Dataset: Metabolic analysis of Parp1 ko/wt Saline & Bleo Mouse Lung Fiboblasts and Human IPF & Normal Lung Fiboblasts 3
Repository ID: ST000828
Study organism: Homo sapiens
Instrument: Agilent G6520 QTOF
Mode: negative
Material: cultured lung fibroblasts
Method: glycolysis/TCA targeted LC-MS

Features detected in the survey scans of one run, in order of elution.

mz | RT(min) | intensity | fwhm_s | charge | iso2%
211.062 | 1.86 | 6.1e2 | 4 | - | -
882.025 | 1.86 | 5.6e2 | 16 | - | -
299.004 | 1.88 | 9.7e2 | 15 | - | -
325.017 | 1.88 | 9.0e2 | 10 | - | -
232.922 | 1.88 | 7.5e2 | 7 | - | -
423.097 | 1.88 | 7.1e2 | 5 | - | -
345.090 | 1.90 | 1.3e3 | 9 | - | -
195.811 | 1.90 | 6.5e2 | 17 | - | -
197.807 | 1.91 | 9.1e2 | 10 | - | -
263.094 | 1.91 | 8.9e2 | 13 | - | -
177.039 | 1.91 | 7.8e2 | 27 | - | -
487.290 | 1.93 | 8.8e2 | 14 | - | -
136.934 | 1.93 | 8.3e2 | 11 | - | -
470.258 | 1.93 | 7.0e2 | 19 | - | -
156.990 | 1.93 | 6.6e2 | 13 | - | -
152.938 | 1.93 | 6.0e2 | 19 | - | -
1080.010 | 1.95 | 7.3e2 | 43 | - | -
797.545 | 1.96 | 7.4e2 | 9 | - | -
192.955 | 1.96 | 6.4e2 | 25 | - | -
555.342 | 1.96 | 5.9e2 | 11 | - | -
780.028 | 1.98 | 1.5e3 | 101 | 2 | -
671.266 | 1.98 | 1.4e3 | 11 | - | -
530.298 | 1.98 | 1.0e3 | 36 | 1 | -
305.023 | 1.98 | 9.5e2 | 9 | - | -
173.957 | 1.98 | 6.8e2 | 31 | - | -
1063.021 | 1.98 | 6.3e2 | 24 | - | -
848.583 | 1.98 | 5.9e2 | 7 | - | -
739.533 | 2.00 | 8.5e2 | 14 | - | -
778.548 | 2.00 | 8.3e2 | 8 | - | -
673.263 | 2.00 | 7.5e2 | 7 | - | -
736.529 | 2.00 | 6.8e2 | 27 | - | -
187.099 | 2.00 | 6.4e2 | 4 | - | -
489.287 | 2.00 | 6.2e2 | 9 | - | -
552.326 | 2.00 | 5.8e2 | 35 | - | -
449.172 | 2.01 | 1.1e3 | 27 | - | -
423.140 | 2.01 | 8.0e2 | 8 | - | -
344.173 | 2.01 | 6.9e2 | 35 | - | -
192.069 | 2.01 | 6.4e2 | 32 | - | -
852.584 | 2.03 | 6.2e2 | 8 | - | -
1031.015 | 2.05 | 1.2e3 | 77 | - | -
594.509 | 2.05 | 1.2e3 | 24 | 1 | -
437.290 | 2.05 | 9.6e2 | 34 | - | -
373.293 | 2.05 | 8.6e2 | 25 | - | -
171.101 | 2.05 | 8.2e2 | 30 | - | -
558.469 | 2.05 | 8.0e2 | 11 | - | -
389.286 | 2.05 | 8.0e2 | 8 | - | -
846.333 | 2.05 | 6.8e2 | 15 | - | -
582.371 | 2.05 | 6.5e2 | 18 | - | -
417.321 | 2.06 | 1.1e3 | 29 | - | -
600.510 | 2.06 | 1.0e3 | 34 | - | -
568.490 | 2.06 | 7.9e2 | 29 | - | -
571.465 | 2.06 | 7.6e2 | 28 | - | -
839.552 | 2.06 | 6.5e2 | 6 | - | -
824.570 | 2.06 | 6.1e2 | 14 | - | -
283.050 | 2.06 | 5.7e2 | 10 | - | -
869.611 | 2.08 | 1.3e3 | 30 | - | -
818.307 | 2.08 | 1.3e3 | 12 | 1 | -
653.532 | 2.08 | 1.1e3 | 14 | - | -
556.318 | 2.08 | 1.0e3 | 31 | - | -
734.534 | 2.08 | 9.8e2 | 26 | 1 | -
675.509 | 2.08 | 8.8e2 | 17 | - | -
738.525 | 2.08 | 7.4e2 | 19 | - | -
625.515 | 2.08 | 7.3e2 | 7 | - | -
300.183 | 2.08 | 7.1e2 | 33 | - | -
418.319 | 2.08 | 6.4e2 | 8 | - | -
422.142 | 2.08 | 5.9e2 | 19 | - | -
704.593 | 2.10 | 1.5e3 | 20 | - | -
651.514 | 2.10 | 1.0e3 | 15 | - | -
678.577 | 2.10 | 9.1e2 | 8 | - | -
699.520 | 2.10 | 8.8e2 | 12 | 1 | -
677.520 | 2.10 | 8.0e2 | 15 | - | -
789.555 | 2.10 | 7.8e2 | 13 | - | -
624.552 | 2.10 | 7.5e2 | 21 | - | -
656.564 | 2.10 | 7.5e2 | 16 | - | -
848.616 | 2.10 | 6.0e2 | 20 | - | -
828.569 | 2.10 | 5.8e2 | 18 | - | -
253.094 | 2.11 | 1.5e3 | 15 | - | -
727.545 | 2.11 | 8.0e2 | 25 | - | -
582.514 | 2.11 | 7.2e2 | 10 | - | -
142.019 | 2.11 | 5.8e2 | 48 | - | -
701.533 | 2.13 | 1.1e3 | 22 | - | -
765.541 | 2.13 | 8.9e2 | 17 | - | -
776.568 | 2.13 | 8.3e2 | 12 | - | -
582.503 | 2.13 | 7.7e2 | 9 | - | -
313.295 | 2.13 | 6.1e2 | 12 | - | -
226.179 | 2.13 | 5.9e2 | 22 | - | -
317.096 | 2.13 | 5.8e2 | 5 | - | -
894.616 | 2.13 | 5.8e2 | 27 | 1 | -
767.519 | 2.15 | 1.4e3 | 37 | - | -
802.565 | 2.15 | 1.1e3 | 29 | - | -
679.541 | 2.15 | 1.1e3 | 19 | - | -
699.514 | 2.15 | 9.3e2 | 9 | 1 | -
423.137 | 2.15 | 8.3e2 | 22 | - | -
158.125 | 2.15 | 6.2e2 | 11 | - | -
693.622 | 2.15 | 5.8e2 | 9 | - | -
708.638 | 2.15 | 5.7e2 | 36 | - | -
788.542 | 2.16 | 1.6e3 | 30 | - | -
864.573 | 2.16 | 1.1e3 | 28 | 1 | -
797.549 | 2.16 | 8.0e2 | 20 | - | -
683.590 | 2.18 | 1.4e3 | 40 | - | -
